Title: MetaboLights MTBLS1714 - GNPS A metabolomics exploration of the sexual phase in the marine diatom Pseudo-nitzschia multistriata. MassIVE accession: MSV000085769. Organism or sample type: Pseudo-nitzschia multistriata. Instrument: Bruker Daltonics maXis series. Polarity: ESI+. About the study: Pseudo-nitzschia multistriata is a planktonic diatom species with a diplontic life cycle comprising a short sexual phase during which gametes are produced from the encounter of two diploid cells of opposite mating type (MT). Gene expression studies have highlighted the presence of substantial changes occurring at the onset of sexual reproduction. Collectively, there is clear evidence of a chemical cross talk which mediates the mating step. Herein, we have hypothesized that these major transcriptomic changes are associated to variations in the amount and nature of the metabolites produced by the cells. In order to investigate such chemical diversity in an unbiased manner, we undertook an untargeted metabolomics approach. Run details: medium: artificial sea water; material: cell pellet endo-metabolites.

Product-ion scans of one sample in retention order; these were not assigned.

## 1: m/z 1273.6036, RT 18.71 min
* 147.1173 6
* 239.0475 9
* 295.1105 3
* 337.0246 55
* 338.0281 7
* 393.0874 40
* 394.0907 6
* 469.1188 15
* 470.1224 3
* 525.1813 40
* 526.1849 11
* 581.2441 47
* 582.2475 15
* 583.2502 3
* 637.3064 100
* 638.3099 41
* 639.3126 9
* 1273.6046 13

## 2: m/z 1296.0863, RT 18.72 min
* 659.2885 100
* 659.7911 3
* 660.2917 38
* 661.2950 8
* 977.4382 20
* 977.9401 23
* 978.4416 13
* 978.9435 6

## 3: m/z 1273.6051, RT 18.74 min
* 83.0493 3
* 147.1173 7
* 239.0475 11
* 295.1102 4
* 337.0245 65
* 338.0281 8
* 393.0872 48
* 394.0907 8
* 469.1188 17
* 470.1221 4
* 525.1813 48
* 526.1848 13
* 581.2438 53
* 582.2473 17
* 637.3066 100
* 638.3098 45
* 639.3127 10
* 1273.6047 15

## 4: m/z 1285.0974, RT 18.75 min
* 239.0477 5
* 337.0241 34
* 393.0867 26
* 394.0901 5
* 469.1180 9
* 525.1804 33
* 526.1836 9
* 581.2429 46
* 582.2464 13
* 637.3054 74
* 638.3088 28
* 639.3121 6
* 659.2875 100
* 660.2908 37
* 661.2934 8
* 1273.6030 17
* 1274.6074 12
* 1275.6095 5

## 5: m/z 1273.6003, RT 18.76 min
* 147.1171 7
* 239.0472 9
* 295.1100 3
* 337.0241 58
* 338.0273 7
* 393.0869 41
* 394.0901 7
* 469.1181 15
* 470.1216 3
* 525.1806 41
* 526.1842 11
* 581.2431 49
* 582.2466 15
* 583.2490 3
* 637.3057 100
* 638.3089 42
* 639.3117 9
* 1273.6030 14

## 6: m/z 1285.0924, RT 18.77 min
* 239.0471 6
* 337.0244 33
* 338.0280 4
* 393.0871 25
* 469.1185 10
* 525.1809 32
* 526.1841 9
* 581.2438 43
* 582.2470 15
* 637.3055 73
* 638.3089 28
* 639.3121 6
* 659.2877 100
* 660.2910 37
* 661.2941 8
* 1273.6033 17
* 1274.6072 12
* 1275.6111 5

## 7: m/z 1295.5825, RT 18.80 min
* 659.2875 100
* 659.7899 3
* 660.2910 36
* 661.2939 8
* 977.4371 21
* 977.9387 25
* 978.4399 15
* 978.9419 6
* 1295.5856 12

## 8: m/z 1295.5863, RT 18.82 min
* 659.2872 100
* 659.7894 3
* 660.2909 37
* 661.2939 7
* 977.4369 23
* 977.9385 25
* 978.4401 15
* 978.9411 6
* 1295.5847 13

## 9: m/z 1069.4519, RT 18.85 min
* 226.9505 4
* 433.1547 100
* 433.3296 3
* 434.1569 36
* 435.1626 4
* 659.2867 52
* 660.2916 15
* 661.2933 5

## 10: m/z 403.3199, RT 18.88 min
* 403.2825 5
* 403.3186 100

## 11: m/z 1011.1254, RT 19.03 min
* 681.4128 100
* 681.9144 6
* 682.4163 45
* 683.4192 11
* 684.4213 2

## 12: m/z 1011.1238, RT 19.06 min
* 681.4118 100
* 681.9130 6
* 682.4153 48
* 683.4182 11

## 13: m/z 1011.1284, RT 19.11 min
* 109.1013 3
* 681.4125 100
* 681.9147 7
* 682.4155 48
* 683.4182 12

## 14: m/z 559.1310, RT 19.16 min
* 559.1310 100

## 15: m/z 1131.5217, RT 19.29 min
* 431.1862 4
* 432.1921 3
* 433.2374 3
* 445.2009 3
* 446.2071 4
* 447.2165 8
* 459.2180 3
* 460.2243 14
* 461.2310 17
* 462.2356 5
* 492.2500 4
* 505.2222 12
* 506.2250 4
* 533.2534 37
* 534.2556 16
* 593.2744 100
* 594.2778 41
* 595.2806 7

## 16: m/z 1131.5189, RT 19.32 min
* 447.2162 7
* 459.2166 5
* 460.2252 14
* 461.2308 12
* 462.2344 6
* 505.2222 7
* 533.2534 39
* 534.2554 14
* 593.2740 100
* 594.2767 39
* 595.2825 5

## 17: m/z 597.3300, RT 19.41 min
* 81.0692 4
* 102.0910 7
* 123.1167 4
* 283.2627 7
* 340.3207 35
* 341.3253 8
* 405.2016 3
* 419.2144 4
* 421.2274 3
* 432.1895 4
* 433.1926 6
* 435.2437 4
* 446.2049 4
* 447.2083 9
* 448.2174 7
* 594.2802 5
* 595.2805 61
* 597.3299 100

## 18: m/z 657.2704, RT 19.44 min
* 67.0536 3
* 105.0692 3
* 109.1012 13
* 149.0965 4
* 301.2117 6
* 368.3513 6
* 369.3539 5
* 655.5319 10
* 657.2699 100

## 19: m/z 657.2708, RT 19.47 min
* 109.1006 40
* 157.1007 10
* 301.2116 16
* 368.3507 12
* 369.3565 10
* 655.5352 11
* 657.2704 100

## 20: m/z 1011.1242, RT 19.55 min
* 681.4116 100
* 681.9120 3
* 682.4149 47
* 683.4183 12

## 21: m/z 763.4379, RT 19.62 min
* 73.0287 2
* 85.0289 2
* 91.0545 2
* 230.9932 2
* 325.2356 6
* 326.2375 1
* 489.2450 7
* 490.2493 2
* 515.2626 2
* 535.4323 57
* 536.4358 23
* 537.4389 6
* 551.2470 8
* 552.2538 2
* 761.4457 11
* 763.4379 100

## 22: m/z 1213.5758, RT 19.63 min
* 460.2258 11
* 461.2332 11
* 462.2346 4
* 505.2199 7
* 533.2538 71
* 534.2565 23
* 593.2753 100
* 594.2776 42
* 595.2806 9
* 659.3210 8

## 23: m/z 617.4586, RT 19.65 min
* 539.2409 14
* 540.2433 4
* 541.2483 2
* 617.4584 100

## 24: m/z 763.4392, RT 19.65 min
* 325.2345 12
* 326.2372 3
* 489.2470 6
* 535.4321 100
* 536.4367 43
* 537.4388 9
* 551.2486 13
* 552.2499 3
* 761.4469 21
* 763.4384 59

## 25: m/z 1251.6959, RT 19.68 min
* 447.2179 3
* 460.2243 8
* 461.2306 8
* 462.2369 3
* 492.2490 3
* 505.2204 3
* 533.2531 68
* 534.2559 24
* 535.2601 4
* 565.2812 2
* 593.2739 100
* 594.2779 43
* 595.2809 8
* 659.3215 3

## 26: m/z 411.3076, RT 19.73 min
* 411.2681 7
* 411.3071 100

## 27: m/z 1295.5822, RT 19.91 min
* 391.1635 3
* 659.2863 100
* 659.7877 2
* 660.2893 36
* 661.2920 7
* 677.2953 2
* 977.4339 8
* 977.9348 10
* 978.4364 5
* 978.9394 2
* 1295.5822 19

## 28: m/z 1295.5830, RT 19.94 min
* 659.2856 100
* 660.2890 33
* 661.2925 8
* 677.2922 3
* 977.9357 2
* 1295.5806 28

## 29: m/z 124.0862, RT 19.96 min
* 83.0602 5
* 106.0653 4
* 122.0963 34
* 124.0867 100

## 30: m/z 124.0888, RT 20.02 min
* 82.0652 4
* 83.0605 5
* 122.0962 36
* 124.0869 100
